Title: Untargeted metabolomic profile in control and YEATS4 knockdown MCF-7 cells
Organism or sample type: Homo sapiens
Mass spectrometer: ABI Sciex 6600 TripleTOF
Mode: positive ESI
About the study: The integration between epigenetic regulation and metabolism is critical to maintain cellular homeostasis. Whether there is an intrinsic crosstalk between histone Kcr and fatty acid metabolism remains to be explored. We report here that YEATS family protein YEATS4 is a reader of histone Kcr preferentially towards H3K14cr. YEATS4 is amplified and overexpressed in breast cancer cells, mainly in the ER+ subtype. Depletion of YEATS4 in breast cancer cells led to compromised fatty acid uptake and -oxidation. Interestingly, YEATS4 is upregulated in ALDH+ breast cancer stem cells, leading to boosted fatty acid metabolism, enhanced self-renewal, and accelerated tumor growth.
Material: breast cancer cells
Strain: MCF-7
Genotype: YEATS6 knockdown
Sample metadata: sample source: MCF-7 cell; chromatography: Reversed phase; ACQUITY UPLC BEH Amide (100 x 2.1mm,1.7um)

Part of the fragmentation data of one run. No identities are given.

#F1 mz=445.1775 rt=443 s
strong (>30%): 112.053 223.086
medium (5-30%): 66.923 73.024 115.983 136.065 137.059 142.031 145.065 152.055 153.064 156.100 177.083 199.159 201.096 214.118 217.034 228.069 235.131 264.975 265.112 358.895

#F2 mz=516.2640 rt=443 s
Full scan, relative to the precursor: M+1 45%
strong (>30%): 136.069 401.234 516.266
medium (5-30%): 68.984 70.068 86.096 112.049 126.035 135.080 141.091 177.051 183.131 188.001 222.065 223.099 244.164 245.915 256.902 257.065 263.189 269.141 348.081

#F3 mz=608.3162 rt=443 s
strong (>30%): 204.090 608.319
medium (5-30%): 43.017 60.045 97.028 136.062 138.058 161.032 168.066 171.145 186.089 205.103 227.866 249.780 268.236 276.990 284.035 323.155 326.184 333.129 378.110 563.232

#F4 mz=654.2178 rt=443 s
strong (>30%): 171.084 176.974 291.137 592.191 608.250 654.225
medium (5-30%): 61.012 63.993 79.884 100.916 120.845 130.055 135.949 143.181 151.846 204.088 309.160 344.143 350.126 357.204 368.844 372.120

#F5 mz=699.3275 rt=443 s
strong (>30%): 76.913 129.096 150.072 273.121 327.752 346.052 357.162 360.997 369.143 417.265 436.069 474.893 504.285 505.301 555.014 592.188 602.613 630.726 634.583 654.207 663.351 668.741

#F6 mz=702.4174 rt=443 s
strong (>30%): 702.419
medium (5-30%): 86.104 104.029 108.889 184.077 307.317 334.287 339.694 346.172 348.084 356.182 399.145 401.194 423.284 465.986 498.275 504.316 562.035 585.337 587.267 620.686 623.799

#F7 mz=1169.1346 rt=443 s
strong (>30%): 157.161 159.114 278.154 337.109 376.718 430.910 465.270 672.643 702.442 702.691 795.226 843.581 858.483 895.669 926.046 930.876 935.100 970.169 1002.538 1010.157 1073.032 1074.377

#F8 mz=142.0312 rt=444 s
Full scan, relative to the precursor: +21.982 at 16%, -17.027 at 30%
strong (>30%): 44.052
weak (<5%): 42.032 105.960

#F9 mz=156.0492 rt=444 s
strong (>30%): 83.062 93.047 110.075
medium (5-30%): 56.050 58.066 68.050 81.047 82.054 95.063
weak (<5%): 66.036

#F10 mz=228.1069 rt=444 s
strong (>30%): 83.062 93.045 110.075
medium (5-30%): 56.049 58.067 70.064 81.042 82.054 95.062
weak (<5%): 46.067 54.034 66.039 68.051 97.080 101.117 111.066 114.857 127.953 137.035 169.030 173.886 176.988

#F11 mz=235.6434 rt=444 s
strong (>30%): 70.067 72.082 84.083
medium (5-30%): 44.051 98.065 129.105 130.052 153.863
weak (<5%): 56.050 99.092 123.067 125.063 209.133

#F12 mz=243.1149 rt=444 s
strong (>30%): 68.051 70.069 74.026 84.084 85.081 88.041 110.075 129.106 134.049
medium (5-30%): 60.977 69.037 72.090 81.035 82.990 91.049 97.038 98.045 98.975 100.969 106.928 109.027 112.080

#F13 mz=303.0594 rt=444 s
strong (>30%): 79.059 97.036 98.995 105.060 109.032 112.054 115.044 123.041 127.061 129.071 142.050 144.871 150.062 151.042 179.103 207.032 218.166 240.093 240.808 241.104 246.048 247.112

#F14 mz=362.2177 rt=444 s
strong (>30%): 150.083
medium (5-30%): 129.103 147.083
weak (<5%): 56.051 70.069 83.054 84.045 86.095 116.073 123.058 136.069 139.074 151.005 163.157 178.085 178.975 196.103 217.153 222.114 224.078 239.177 270.136

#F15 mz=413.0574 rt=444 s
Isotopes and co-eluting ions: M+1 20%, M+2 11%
strong (>30%): 97.030 123.058
medium (5-30%): 41.037 65.890 70.066 72.079 80.051 84.084 105.035 109.129 110.076 129.109 130.090 136.062 137.063 150.086 152.080 171.046 175.013 216.089 244.050 273.057

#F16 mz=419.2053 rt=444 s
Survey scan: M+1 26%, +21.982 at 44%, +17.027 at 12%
strong (>30%): 71.086 175.121 304.170 419.209
medium (5-30%): 43.055 84.087 85.104 93.857 97.031 112.092 113.079 116.014 121.055 130.087 149.033 152.071 157.084 158.100 273.134 277.960 290.160 386.713

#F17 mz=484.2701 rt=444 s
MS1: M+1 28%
strong (>30%): 152.062 255.118 272.147
medium (5-30%): 101.100 102.051 114.111 115.154 129.108 136.044 149.026 157.116 164.064 165.984 175.000 184.076 188.216 199.078 200.156 213.084 223.057 227.120 271.997

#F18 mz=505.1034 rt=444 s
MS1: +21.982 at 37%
strong (>30%): 152.062
medium (5-30%): 54.063 77.886 79.981 86.970 97.030 103.038 105.936 110.073 123.058 142.959 168.054 178.092 179.050 179.935 195.146 198.078 203.114 291.719 364.085 484.259 489.223

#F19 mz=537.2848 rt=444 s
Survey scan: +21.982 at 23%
strong (>30%): 282.064 537.284
medium (5-30%): 73.047 74.902 99.095 147.075 148.070 152.057 154.053 158.098 180.020 182.132 205.013 223.068 228.100 231.047 242.873 276.098 281.064 308.096 416.061 421.093

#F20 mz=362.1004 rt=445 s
strong (>30%): 150.083
medium (5-30%): 123.061 129.108
weak (<5%): 97.031 133.055 219.747 222.132 239.155 240.140 344.092 362.098

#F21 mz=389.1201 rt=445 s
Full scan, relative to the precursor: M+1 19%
strong (>30%): 122.075 152.055
medium (5-30%): 70.068 268.054
weak (<5%): 81.047 128.032 150.084 170.068

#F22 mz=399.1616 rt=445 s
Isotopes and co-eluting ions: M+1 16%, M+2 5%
strong (>30%): 97.030 102.058 136.066 250.103
medium (5-30%): 56.049 298.109
weak (<5%): 61.011 74.063 145.031 163.045 232.094 264.102

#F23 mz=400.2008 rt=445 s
strong (>30%): 97.030 102.058 136.064 250.103 251.106 329.204
medium (5-30%): 56.052 70.071 72.086 74.063 98.039 99.095 103.055 127.091 137.072 237.142 294.160 298.106 299.117 311.192 382.235 383.219

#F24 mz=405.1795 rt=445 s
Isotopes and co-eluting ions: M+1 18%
strong (>30%): 97.030 101.070 130.056 147.083 175.125 187.064 213.094 241.100 251.113 259.106 290.160 329.212 400.247
medium (5-30%): 46.048 60.047 70.064 84.047 84.999 98.024 102.061 127.088 129.068

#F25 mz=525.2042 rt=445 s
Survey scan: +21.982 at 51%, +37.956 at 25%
strong (>30%): 120.047 329.089 386.036
medium (5-30%): 55.916 112.052 127.941 136.070 137.076 148.065 187.062 214.084 217.001 241.082 241.213 246.184 259.104 269.951 279.920 311.738 316.951 318.948 321.060

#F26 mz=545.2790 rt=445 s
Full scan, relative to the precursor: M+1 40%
strong (>30%): 301.191 545.274
medium (5-30%): 87.010 120.970 136.066 160.048 170.009 188.077 204.138 206.204 223.082 227.071 256.903 265.820 271.234 283.150 284.130 298.356 306.030 321.667 527.106 527.264

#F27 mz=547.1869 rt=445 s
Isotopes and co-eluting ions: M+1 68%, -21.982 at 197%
strong (>30%): 107.862 111.078 116.071 121.964 129.113 132.970 136.066 137.926 141.103 145.119 158.875 166.012 168.909 173.997 184.072 193.045 216.145 226.172 242.083 259.138 301.196 486.175

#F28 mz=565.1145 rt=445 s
strong (>30%): 211.027 224.095 231.051 258.062 283.030 333.078 361.080 436.114 451.240 490.131
medium (5-30%): 165.895 169.067 177.042 179.050 181.159 204.094 205.021 208.105 209.055 235.020 240.018 242.080

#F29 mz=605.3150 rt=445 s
strong (>30%): 152.062 156.076 298.106 436.114 443.079 476.116 523.662 543.110 605.315
medium (5-30%): 163.839 177.049 190.018 204.092 207.103 223.162 228.849 248.034 256.171 267.061 286.017 296.052 324.975

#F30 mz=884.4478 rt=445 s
strong (>30%): 70.068 149.945 156.044 179.026 213.129 219.241 221.017 233.907 234.925 246.116 257.254 283.245 303.185 308.062 308.740 344.021 362.957 367.994 455.048 605.297 643.362 800.782

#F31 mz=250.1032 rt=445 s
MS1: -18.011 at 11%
strong (>30%): 70.071 71.012 72.088 76.023 83.032 84.047 97.033 100.042 101.068 104.018 114.101 123.058 131.058 136.067 141.904 145.981 152.866 158.036 162.821 164.008 168.112 186.118

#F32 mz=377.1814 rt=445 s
strong (>30%): 46.057 71.049 73.065 81.084 84.086 102.117 116.055 122.078 124.900 129.117 130.082 136.069 145.069 147.117 159.077 185.059 203.076 207.174 210.056 213.053 216.836 257.090

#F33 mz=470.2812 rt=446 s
strong (>30%): 84.083 112.055 179.056 208.067 238.074 386.111 470.286
medium (5-30%): 76.024 97.027 110.075 130.050 136.062 241.154 243.050 256.084 269.068 274.103 291.073 311.076 416.138 434.158 452.145

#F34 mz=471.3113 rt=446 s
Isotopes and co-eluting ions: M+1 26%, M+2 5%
strong (>30%): 72.083 471.311
medium (5-30%): 70.064 84.084 85.089 126.060 147.076 179.056 186.079 193.103 197.134 208.075 209.075 225.093 226.168 227.111 257.103 273.119 274.105 291.130 325.231 372.247

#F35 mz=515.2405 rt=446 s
strong (>30%): 471.286 515.239
medium (5-30%): 46.933 72.082 86.977 143.018 145.053 157.837 169.099 220.879 225.095 238.117 240.127 245.916 268.209 278.919 281.215 283.027 287.993 303.961 306.332 339.257

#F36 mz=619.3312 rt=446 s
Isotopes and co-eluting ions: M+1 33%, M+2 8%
strong (>30%): 619.322
medium (5-30%): 491.217
weak (<5%): 63.027 84.088 129.101 152.965 159.899 184.076 191.051 200.111 222.120 239.164 240.138 250.219 288.126 323.146 358.164 486.280 514.282 521.982 532.294 602.300

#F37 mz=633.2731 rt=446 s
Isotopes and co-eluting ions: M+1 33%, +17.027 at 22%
strong (>30%): 509.087 510.103 619.322 633.278
medium (5-30%): 60.077 62.022 63.903 147.083 161.182 191.033 200.095 223.166 225.083 230.099 230.214 238.816 244.101 251.160 286.102 335.329 338.368 358.053

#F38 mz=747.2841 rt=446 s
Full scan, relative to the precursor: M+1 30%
strong (>30%): 180.093
medium (5-30%): 444.062
weak (<5%): 606.069

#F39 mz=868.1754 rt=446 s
strong (>30%): 180.090 201.130 206.163 212.024 212.934 237.877 257.299 259.086 259.212 276.044 290.898 291.258 296.016 317.163 361.152 428.060 444.050 459.144 472.724 473.045 746.944 747.401

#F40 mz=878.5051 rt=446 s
strong (>30%): 165.123 706.938 755.882 868.180 878.501
medium (5-30%): 102.105 159.082 170.836 196.133 205.946 227.141 230.212 290.898 314.135 318.005 330.912 361.139 370.666 372.451 420.239 427.775 449.334

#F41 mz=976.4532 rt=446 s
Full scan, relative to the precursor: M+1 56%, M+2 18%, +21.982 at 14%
strong (>30%): 976.457
medium (5-30%): 136.079 348.265 449.236 473.232 528.213 814.400 878.268 878.522 879.022
weak (<5%): 181.889 204.098 215.208 269.284 288.069 308.101 330.404 353.210 489.254 492.373 523.222 531.591

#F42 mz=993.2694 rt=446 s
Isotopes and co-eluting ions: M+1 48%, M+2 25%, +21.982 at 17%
strong (>30%): 993.274
medium (5-30%): 132.870 408.766 566.221 646.188 765.381 864.251 878.488 976.457
weak (<5%): 163.078 185.840 192.908 193.049 289.880 323.770 339.822 341.054 419.108 426.956 435.421 445.221 449.236

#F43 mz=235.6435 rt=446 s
strong (>30%): 72.082 84.083
medium (5-30%): 70.070 98.065 129.105
weak (<5%): 44.050 74.026 124.059 125.065 130.055 132.071 153.868 224.148 225.897 226.286

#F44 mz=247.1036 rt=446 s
strong (>30%): 136.066
medium (5-30%): 148.067
weak (<5%): 56.050 83.039 84.046 190.077 230.074

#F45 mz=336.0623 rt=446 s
strong (>30%): 97.030 123.058 124.042 126.058
medium (5-30%): 69.033 80.048 81.054 84.047 86.096 87.059 98.036 104.108 133.068 136.067 136.934 148.068 184.967 202.978 205.067
weak (<5%): 88.038 94.034 106.034

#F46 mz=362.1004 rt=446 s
strong (>30%): 150.081
weak (<5%): 84.081 97.027 123.058 126.062 129.101 136.066 139.089 152.040 240.147

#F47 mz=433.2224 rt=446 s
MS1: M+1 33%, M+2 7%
strong (>30%): 150.083 304.177 415.207 433.222
medium (5-30%): 48.963 56.051 60.056 70.044 86.102 116.074 123.089 126.841 129.073 139.907 140.132 151.931 152.951 158.098 175.126 231.109 318.206 398.183

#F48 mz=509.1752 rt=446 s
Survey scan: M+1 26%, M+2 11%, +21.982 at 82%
strong (>30%): 156.067 174.077 308.096 344.105 362.112
medium (5-30%): 86.096 136.066 142.025 144.171 158.095 159.050 175.125 179.060 185.080 189.040 204.098 205.083 233.070 288.067 361.165 403.160 433.228

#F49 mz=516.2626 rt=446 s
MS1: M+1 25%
strong (>30%): 401.232 516.270
medium (5-30%): 70.066 130.048 133.107 136.067 141.872 142.919 163.060 174.081 175.126 175.998 191.774 192.879 196.160 198.898 206.047 213.112 223.208 229.120 326.916 499.242

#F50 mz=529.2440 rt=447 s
strong (>30%): 141.107 177.088 187.114 204.092 205.130 401.235 516.263
medium (5-30%): 85.030 125.073 128.072 152.189 171.821 176.045 180.048 188.075 215.031 222.742 225.773 226.126 241.729 254.167 262.809

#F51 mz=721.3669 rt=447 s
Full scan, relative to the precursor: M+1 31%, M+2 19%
strong (>30%): 721.368
medium (5-30%): 185.099 408.482 471.323
weak (<5%): 71.970 124.925 187.099 203.076 252.858 269.861 280.287 308.745 321.964 331.728 349.804 358.029 394.875 399.353 435.231 472.263 519.289 526.000

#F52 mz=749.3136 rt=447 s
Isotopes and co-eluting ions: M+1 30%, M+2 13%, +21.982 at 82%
strong (>30%): 204.096 366.150 528.214
medium (5-30%): 138.053 142.033 168.069 180.092 181.098 186.083 286.145 386.061 425.198 504.248 569.239 587.258 651.135 721.375 731.283 749.320
weak (<5%): 84.042 98.052 155.201

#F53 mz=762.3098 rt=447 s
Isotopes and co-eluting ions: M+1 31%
strong (>30%): 204.090 309.141
medium (5-30%): 106.056 126.058 186.079 274.105 292.115 366.161 471.204 528.204
weak (<5%): 72.080 84.048 168.072 239.960 273.120 291.128 453.201 542.083 559.218 657.264

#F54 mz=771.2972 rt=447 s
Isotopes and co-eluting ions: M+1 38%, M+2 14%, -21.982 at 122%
strong (>30%): 771.303
medium (5-30%): 309.141
weak (<5%): 42.971 65.910 69.018 123.058 186.085 191.830 204.094 217.150 274.105 291.872 294.145 338.963 340.177 366.153 409.030 417.214 424.019 426.993 471.210 605.630

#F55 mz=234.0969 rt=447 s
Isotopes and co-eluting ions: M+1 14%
strong (>30%): 123.061
medium (5-30%): 56.050 80.050 83.039 84.047
weak (<5%): 106.034 111.048 155.072

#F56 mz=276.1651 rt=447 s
strong (>30%): 58.066 84.084 123.059 130.055 136.937
medium (5-30%): 44.052 56.049 69.032 70.078 71.052 78.036 80.046 81.041 86.099 98.989 101.065 102.058 102.857 111.038 112.027 167.122 174.133

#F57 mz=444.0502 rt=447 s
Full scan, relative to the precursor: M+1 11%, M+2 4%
strong (>30%): 152.062
medium (5-30%): 97.033 264.120
weak (<5%): 70.067 75.916 83.054 85.033 135.033 136.061 139.051 145.050 155.107 184.081 228.091 232.096 236.079 246.109 258.026 294.099 316.185 346.039 373.224

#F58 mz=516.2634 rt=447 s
strong (>30%): 70.067 152.066 234.101 401.226 516.260
medium (5-30%): 64.925 96.113 106.033 112.089 124.045 130.098 135.031 175.124 195.796 201.034 226.125 252.116 254.164 272.180 272.862 278.914 348.100

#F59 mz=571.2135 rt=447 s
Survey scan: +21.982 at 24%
strong (>30%): 295.105
medium (5-30%): 86.099 116.880 121.021 136.072 146.023 170.053 173.022 177.036 178.015 179.050 187.151 238.929 246.072 259.101 267.148 269.125 290.963 321.039 332.125 509.100 516.250

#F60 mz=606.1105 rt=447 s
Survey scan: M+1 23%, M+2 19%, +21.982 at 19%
strong (>30%): 152.059 444.050
medium (5-30%): 295.105
weak (<5%): 248.084

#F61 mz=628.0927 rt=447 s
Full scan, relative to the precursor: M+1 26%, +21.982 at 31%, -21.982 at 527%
strong (>30%): 152.064 174.046 200.940 296.965 314.979 349.068 444.041 466.041 535.330
medium (5-30%): 41.040 66.891 129.053 167.122 213.020 222.748 224.000 243.052 254.249 262.984 277.042 295.117 303.067

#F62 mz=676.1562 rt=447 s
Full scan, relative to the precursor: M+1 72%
strong (>30%): 112.040 208.030 238.030 244.279 247.098 256.227 264.203 286.687 331.094 334.982 337.381 380.114 409.417 412.048 413.036 426.247 430.068 466.020 488.467 497.078 509.078 517.135

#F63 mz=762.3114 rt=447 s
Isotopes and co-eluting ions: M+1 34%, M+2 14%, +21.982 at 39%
strong (>30%): 126.058 204.096 309.140
medium (5-30%): 60.045 84.044 106.053 136.082 138.058 168.072 186.083 274.103 291.128 292.114 366.153 471.216
weak (<5%): 56.051 70.066 144.067 184.060 206.787 213.094 215.049
